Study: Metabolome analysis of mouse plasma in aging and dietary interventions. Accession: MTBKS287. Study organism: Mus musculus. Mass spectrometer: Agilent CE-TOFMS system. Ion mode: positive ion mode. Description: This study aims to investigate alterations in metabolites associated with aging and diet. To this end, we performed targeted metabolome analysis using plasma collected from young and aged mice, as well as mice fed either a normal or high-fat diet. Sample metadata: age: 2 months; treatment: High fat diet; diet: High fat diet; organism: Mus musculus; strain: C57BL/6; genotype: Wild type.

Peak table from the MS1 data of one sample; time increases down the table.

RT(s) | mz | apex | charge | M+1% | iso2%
680 | 223.107 | 2.3e3 | - | - | -
682 | 182.037 | 2.5e3 | - | - | -
682 | 66.160 | 1.3e4 | - | - | -
682 | 65.949 | 9.2e3 | - | - | -
682 | 66.253 | 7.7e3 | - | - | -
682 | 67.403 | 2.3e3 | - | - | -
684 | 267.228 | 2.4e3 | - | - | -
685 | 66.230 | 7.7e3 | - | - | -
685 | 170.094 | 7.0e3 | - | - | -
685 | 97.171 | 5.0e3 | - | - | -
685 | 93.054 | 5.0e3 | - | - | -
685 | 97.202 | 2.8e3 | - | - | -
685 | 183.215 | 2.5e3 | - | - | -
686 | 101.009 | 2.7e3 | - | - | -
687 | 107.069 | 3.6e3 | - | - | -
688 | 66.024 | 8.6e3 | - | - | -
688 | 68.017 | 3.8e3 | - | - | -
688 | 87.080 | 2.8e3 | - | - | -
690 | 116.996 | 5.1e3 | - | - | -
691 | 107.073 | 3.7e3 | - | - | -
692 | 67.238 | 2.8e3 | - | - | -
692 | 413.323 | 3.3e3 | - | - | -
692 | 67.219 | 2.9e3 | - | - | -
693 | 68.023 | 3.9e3 | - | - | -
694 | 129.033 | 1.0e4 | - | - | -
694 | 191.142 | 3.6e3 | - | - | -
694 | 66.983 | 3.0e3 | - | - | -
694 | 311.254 | 4.5e3 | - | - | -
694 | 66.634 | 4.4e3 | - | - | -
694 | 64.018 | 2.7e3 | - | - | -
694 | 297.245 | 2.6e3 | - | - | -
694 | 385.291 | 2.5e3 | - | - | -
695 | 65.893 | 1.0e4 | - | - | -
695 | 162.991 | 3.7e3 | - | - | -
695 | 97.211 | 2.4e3 | - | - | -
696 | 66.160 | 1.3e4 | - | - | -
697 | 68.018 | 3.9e3 | - | - | -
698 | 66.277 | 7.2e3 | - | - | -
698 | 66.907 | 3.5e3 | - | - | -
698 | 67.171 | 3.2e3 | - | - | -
